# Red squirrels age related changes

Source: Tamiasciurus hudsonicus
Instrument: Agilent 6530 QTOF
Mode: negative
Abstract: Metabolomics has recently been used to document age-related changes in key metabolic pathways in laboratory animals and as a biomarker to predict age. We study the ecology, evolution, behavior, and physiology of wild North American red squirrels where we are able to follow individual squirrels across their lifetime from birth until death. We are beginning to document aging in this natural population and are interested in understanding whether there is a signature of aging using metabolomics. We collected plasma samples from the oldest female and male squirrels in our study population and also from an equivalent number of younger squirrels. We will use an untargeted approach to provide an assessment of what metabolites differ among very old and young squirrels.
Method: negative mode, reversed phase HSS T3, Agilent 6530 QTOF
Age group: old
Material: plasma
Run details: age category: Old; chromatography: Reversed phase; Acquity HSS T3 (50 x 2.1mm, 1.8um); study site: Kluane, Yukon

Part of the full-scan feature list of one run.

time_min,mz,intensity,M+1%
17.78,211.133,4.5e3,19
17.78,309.173,4.0e3,23
17.80,414.231,1.7e3,-
17.81,321.206,3.0e3,27
17.81,399.186,1.7e3,-
17.83,293.176,5.4e3,25
17.83,387.194,3.0e3,32
17.83,265.144,2.1e3,-
17.83,389.184,1.7e3,-
17.85,419.208,3.2e3,29
17.86,634.300,7.2e3,34
17.86,491.297,1.9e3,31
17.86,427.233,3.6e3,30
17.87,401.198,2.7e3,-
17.87,429.246,2.6e3,31
17.87,618.306,2.1e3,-
17.87,379.211,1.7e3,32
17.89,411.234,2.5e3,29
17.92,197.117,1.8e3,-
17.93,662.293,6.8e3,32
17.95,652.269,2.1e3,-
17.96,587.283,2.0e3,-
17.96,349.203,1.1e4,25
17.96,365.229,3.3e3,-
17.96,355.212,1.9e3,-
17.99,627.371,2.9e3,-
18.00,395.206,4.3e3,25
18.00,180.973,2.6e3,-
18.01,417.202,4.0e3,25
18.01,551.323,8.7e3,40
18.01,295.156,1.8e3,-
18.01,415.199,1.8e3,31
18.02,506.253,5.1e3,25
18.02,242.947,1.7e3,-
18.03,531.309,3.3e3,48
18.03,309.201,1.7e3,-
18.04,381.196,4.5e3,-
18.04,253.144,1.8e3,-
18.06,273.171,1.8e3,-
18.06,265.851,1.7e3,-
18.06,361.202,2.6e3,24
18.06,297.169,1.9e3,-
18.09,662.294,6.4e3,36
18.09,652.267,2.4e3,-
18.11,327.217,5.5e3,24
18.11,259.191,2.6e3,15
18.11,525.340,2.4e3,25
18.11,237.150,2.1e3,-
18.11,383.243,3.3e3,30
18.11,233.861,1.8e3,-
18.11,215.165,1.8e3,-
18.12,265.143,2.5e3,-
18.15,496.274,2.7e3,43
18.15,429.244,1.7e3,-
18.16,586.286,7.5e3,30
18.16,167.144,3.6e3,11
18.16,211.133,3.1e3,-
18.16,257.175,2.6e3,22
18.16,664.308,3.3e3,42
18.16,421.251,2.1e3,25
18.17,329.233,6.1e3,21
18.17,506.253,4.1e3,29
18.18,397.221,1.7e3,-
18.19,221.946,2.6e3,-
18.19,309.174,1.7e3,-
18.19,552.294,1.6e3,-
18.21,242.946,1.7e3,-
18.21,419.223,1.7e3,-
18.21,201.149,2.9e3,14
18.22,379.212,2.7e3,-
18.23,626.332,1.8e3,-
18.23,289.123,1.7e3,-
18.24,508.268,5.4e3,27
18.26,399.181,3.2e3,23
18.27,285.126,8.0e3,-
18.28,339.103,4.4e3,24
18.29,369.187,3.1e3,-
18.30,213.149,8.0e3,16
18.30,401.196,5.4e3,24
18.30,419.233,2.4e3,26
18.30,134.892,2.2e3,-
18.31,498.289,6.4e3,39
18.31,255.160,1.7e3,-
18.31,331.244,3.2e3,-
18.31,391.170,2.2e3,-
18.32,405.248,6.7e3,19
18.33,669.436,3.0e3,43
18.34,371.199,6.8e3,22
18.34,471.208,3.1e3,24
18.34,365.201,2.9e3,-
18.34,637.356,2.1e3,40
18.34,431.224,2.1e3,-
18.35,403.210,9.3e3,25
18.35,671.451,7.2e3,47
18.35,416.247,3.5e3,-
18.35,393.184,3.0e3,24
18.35,465.182,2.2e3,-
18.35,496.059,1.7e3,-
18.36,541.337,5.4e3,36
18.37,531.307,2.1e3,39
18.37,357.226,1.8e3,-
18.38,671.293,3.3e3,41
18.38,311.222,3.3e3,23
18.39,375.187,4.0e3,25
18.40,325.202,7.0e3,21
18.40,242.947,1.8e3,-
18.43,285.205,2.5e3,29
18.45,427.231,1.8e3,30
18.46,371.178,2.7e3,31
18.46,269.839,2.0e3,-
18.47,328.166,2.9e3,-
18.47,395.208,2.3e3,25
18.49,662.295,1.8e3,36
18.49,217.864,1.7e3,-
18.50,327.217,4.9e3,-
18.50,584.275,4.8e3,-
18.50,477.254,2.1e3,44
18.51,475.283,2.0e3,30
18.52,213.149,3.5e3,14
18.52,361.188,1.8e3,-
18.53,491.201,2.5e3,-
18.54,574.242,2.9e3,-
18.54,429.241,2.1e3,35
18.55,401.196,4.7e3,-
18.55,650.261,3.5e3,37
18.55,331.194,2.5e3,-
18.55,391.171,1.9e3,31
18.55,564.294,1.9e3,47
18.56,494.051,2.1e3,26
18.56,402.284,2.0e3,-
18.56,201.889,2.0e3,-
18.56,459.080,1.8e3,40
18.56,870.480,1.6e3,53
18.56,572.243,6.5e3,33
18.57,644.244,2.4e3,52
18.58,459.202,3.3e3,28
18.58,640.230,1.7e3,33
18.59,435.205,4.6e3,29
18.60,345.193,3.3e3,27
18.60,229.180,2.6e3,22
18.60,405.246,1.8e3,38
18.61,416.248,3.0e3,-
18.63,349.204,1.1e4,-
18.63,336.225,3.3e3,24
18.64,637.358,3.3e3,36
18.64,618.306,1.7e3,-
18.66,350.206,2.8e3,-
18.66,651.334,2.3e3,41
18.67,317.212,6.1e3,22
18.68,215.165,9.4e3,14
18.69,381.226,3.0e3,24
18.69,270.208,2.5e3,27
18.69,271.834,1.7e3,-
18.71,313.238,5.4e3,20
18.71,311.222,5.5e3,25
18.71,219.847,1.9e3,-
18.74,417.219,1.9e3,-
18.76,345.192,1.0e4,21
18.76,541.338,5.2e3,36
18.76,321.077,4.9e3,21
18.76,497.268,2.5e3,-
18.77,341.230,1.8e3,-
18.78,241.180,2.1e3,22
18.78,498.284,1.7e3,-
18.81,365.228,3.3e3,27
18.81,416.247,1.9e3,-
18.83,353.231,2.4e3,-
18.84,327.217,8.4e3,24
18.84,389.171,2.2e3,-
18.84,421.233,1.8e3,-
18.85,620.321,4.5e3,38
18.85,377.206,2.3e3,-
18.86,429.249,4.0e3,26
18.86,419.217,3.7e3,30
18.86,411.236,3.4e3,36
18.86,369.185,3.4e3,22
18.87,401.200,4.8e3,24
18.87,387.209,2.3e3,-
18.87,497.272,2.2e3,-
18.87,381.221,1.9e3,-
18.88,371.189,1.8e3,-
18.88,287.612,1.7e3,45
18.89,349.206,7.0e3,26
18.90,134.892,2.3e3,-
18.90,503.251,1.7e3,-
18.91,379.218,6.4e3,27
18.91,627.374,2.1e3,-
18.93,635.343,2.8e3,47
18.94,365.213,3.1e3,22
18.94,532.273,2.3e3,-
18.94,397.223,2.0e3,-
18.95,293.211,2.7e3,25
18.95,347.203,2.0e3,26
18.96,247.132,2.0e3,-
18.96,213.150,1.7e3,-
18.96,263.162,1.7e3,-
18.97,331.246,3.8e3,22
19.00,578.353,6.3e3,40
19.00,532.317,2.5e3,40
19.00,389.246,2.3e3,-
